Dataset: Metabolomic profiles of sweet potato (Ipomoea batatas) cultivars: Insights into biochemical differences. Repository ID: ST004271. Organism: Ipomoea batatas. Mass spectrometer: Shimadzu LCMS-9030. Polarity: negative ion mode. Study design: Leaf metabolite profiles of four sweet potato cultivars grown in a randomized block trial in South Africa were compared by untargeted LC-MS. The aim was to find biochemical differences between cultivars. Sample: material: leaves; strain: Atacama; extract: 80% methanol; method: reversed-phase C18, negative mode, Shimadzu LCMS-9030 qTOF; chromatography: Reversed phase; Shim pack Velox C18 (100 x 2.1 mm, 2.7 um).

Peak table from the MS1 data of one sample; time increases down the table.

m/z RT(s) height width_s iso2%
747.284 259 1.1e3 9 -
744.262 259 2.0e3 4 -
775.284 259 1.1e3 6 -
545.204 259 2.9e3 6 -
589.324 259 2.5e3 5 -
425.183 259 1.2e3 8 -
507.213 259 1.4e3 4 -
453.225 260 2.9e3 7 -
369.169 260 2.3e3 6 -
571.227 260 2.2e3 4 -
371.138 260 2.1e3 5 -
385.028 260 1.3e3 4 -
633.209 260 1.3e3 2 -
598.223 260 1.1e3 6 -
743.258 260 3.6e3 5 -
711.360 260 2.9e3 5 -
903.667 260 1.1e3 5 -
621.221 260 4.0e3 4 -
511.183 260 3.6e3 5 -
305.068 260 2.3e3 17 -
622.216 260 2.2e3 2 -
696.325 260 1.7e3 4 -
603.271 260 1.6e3 4 -
631.209 260 1.5e3 5 -
710.349 260 1.5e3 6 -
436.141 260 1.2e3 4 -
697.328 260 1.2e3 2 -
375.203 261 4.4e3 4 -
565.237 261 2.9e3 5 -
567.258 261 2.2e3 5 -
557.202 261 1.8e3 4 -
633.203 261 1.4e3 2 -
648.221 261 1.2e3 5 -
707.330 261 1.2e3 7 -
561.192 261 1.1e3 5 -
531.282 261 1.0e3 7 -
709.345 261 3.4e3 6 -
381.062 261 3.1e3 4 -
467.191 261 2.0e3 9 -
675.274 261 1.7e3 3 -
623.265 261 1.5e3 4 -
512.100 261 1.1e3 5 -
433.209 261 3.1e3 6 -
490.281 261 2.7e3 4 -
669.278 261 1.8e3 6 -
661.253 261 1.6e3 6 -
781.271 261 1.7e3 3 -
561.290 261 1.3e3 5 -
609.147 261 1.1e3 7 -
677.285 261 1.1e3 7 -
495.240 261 1.6e3 4 -
737.280 261 1.5e3 3 -
541.265 261 1.4e3 7 -
689.322 261 1.0e3 3 -
687.268 262 1.5e3 5 -
491.285 262 1.2e3 4 -
385.093 262 2.3e3 4 -
457.176 262 2.2e3 5 -
535.314 262 1.5e3 6 -
687.233 262 1.4e3 6 -
673.252 262 1.3e3 12 -
293.106 262 2.0e3 5 -
711.267 262 1.5e3 5 -
613.252 262 1.1e3 5 -
483.199 262 1.1e3 6 -
505.230 262 2.8e3 7 -
383.139 262 2.1e3 4 -
381.160 262 1.6e3 5 -
683.274 262 1.4e3 4 -
637.218 262 1.1e3 6 -
619.279 263 2.0e3 4 -
727.263 263 1.4e3 4 -
455.228 263 2.0e3 6 -
489.269 263 1.7e3 5 -
343.212 263 1.2e3 6 -
541.267 263 1.1e3 5 -
959.268 263 2.0e3 3 36
583.220 263 1.2e3 1 -
499.220 263 1.8e3 4 -
855.054 263 2.1e3 6 -
501.235 263 1.8e3 5 -
492.228 263 1.1e3 6 -
997.211 264 1.3e3 5 -
424.341 264 2.1e3 7 -
303.091 264 1.3e3 5 -
424.878 264 1.1e3 1 -
424.731 264 1.1e3 8 -
423.346 264 1.8e3 2 -
872.073 265 3.6e3 6 -
423.663 265 2.9e3 3 -
423.782 265 2.5e3 5 -
344.086 265 2.5e3 7 -
328.980 265 1.6e3 1 -
162.839 265 1.4e3 6 -
160.842 265 1.3e3 6 -
424.826 265 1.5e3 7 -
424.317 265 1.3e3 8 -
892.056 265 1.2e3 6 -
423.575 265 3.7e3 4 -
423.501 265 3.5e3 5 -
423.623 265 2.8e3 1 -
424.439 265 2.4e3 6 -
423.306 265 2.4e3 5 -
777.136 265 2.2e3 6 -
197.808 265 1.7e3 5 -
424.170 265 1.5e3 6 -
424.760 265 1.5e3 6 -
296.125 265 1.4e3 5 -
423.474 265 3.9e3 5 -
423.732 265 3.0e3 5 -
423.371 265 3.0e3 4 -
423.549 265 2.7e3 6 -
506.995 265 1.3e3 9 -
424.600 265 1.3e3 7 -
424.957 265 1.3e3 6 -
425.353 265 1.1e3 6 -
423.338 265 2.9e3 2 -
927.147 265 2.9e3 5 24
423.445 265 2.9e3 6 -
423.687 265 2.2e3 5 -
579.283 265 2.1e3 17 -
424.465 265 2.1e3 6 -
424.196 265 2.0e3 5 -
424.292 265 1.6e3 7 -
195.811 265 1.3e3 5 -
424.793 265 1.2e3 6 -
423.519 266 3.1e3 4 -
424.368 266 2.1e3 7 -
423.926 266 2.1e3 2 -
542.998 266 1.8e3 9 -
885.043 266 1.2e3 6 -
425.781 266 1.1e3 4 -
522.965 266 1.0e3 7 -
925.282 266 1.0e3 5 -
424.487 266 2.5e3 6 -
424.856 266 2.0e3 5 -
424.567 266 1.7e3 6 -
578.287 266 1.2e3 4 -
424.098 266 1.1e3 5 -
424.538 266 2.1e3 7 -
549.235 266 1.7e3 11 -
425.269 266 1.2e3 4 -
891.052 267 2.5e3 6 -
493.028 267 1.9e3 8 -
424.266 267 1.8e3 6 -
873.072 267 1.2e3 6 -
209.095 267 2.1e3 6 -
344.010 267 2.1e3 2 -
423.414 267 1.8e3 4 -
424.394 267 1.7e3 7 -
423.250 267 1.5e3 3 -
424.927 267 1.3e3 7 -
424.655 267 1.2e3 6 -
513.010 267 3.1e3 11 -
425.128 267 2.9e3 4 20
469.118 267 2.6e3 4 -
424.512 267 2.4e3 6 -
424.414 267 2.2e3 7 -
480.999 267 2.1e3 12 -
639.234 267 1.6e3 6 -
312.964 267 1.5e3 2 -
425.407 267 1.4e3 5 -
425.435 267 1.2e3 5 -
757.274 267 1.1e3 8 -
433.208 268 2.5e3 6 -
423.398 268 1.5e3 2 -
553.984 268 1.1e3 7 -
287.085 268 1.1e3 5 -
476.223 268 2.4e3 4 -
916.346 268 1.6e3 4 -
425.327 268 1.2e3 6 -
523.277 269 4.0e3 5 -
961.150 269 1.5e3 10 -
643.278 269 1.6e3 6 -
709.344 269 1.1e3 4 -
423.639 269 1.6e3 1 -
415.270 269 1.3e3 5 -
413.088 269 1.1e3 5 -
686.292 269 3.3e3 5 -
367.180 269 1.6e3 6 -
357.062 269 1.3e3 5 -
493.211 270 1.3e3 8 -
871.457 270 1.2e3 6 -
627.260 270 1.4e3 5 -
887.417 270 1.1e3 3 -
319.122 270 1.2e3 5 -
423.745 270 1.1e3 2 -
419.229 271 2.2e3 5 -
506.158 271 1.1e3 6 -
553.229 271 2.0e3 11 -
403.198 271 1.9e3 7 -
459.261 271 1.3e3 5 -
446.248 271 1.2e3 8 -
714.365 271 1.0e3 5 -
491.287 271 2.1e3 4 -
593.225 271 1.8e3 7 -
344.010 271 1.0e3 1 -
449.276 271 2.0e3 6 -
313.072 271 1.6e3 7 -
839.059 271 3.7e3 4 -
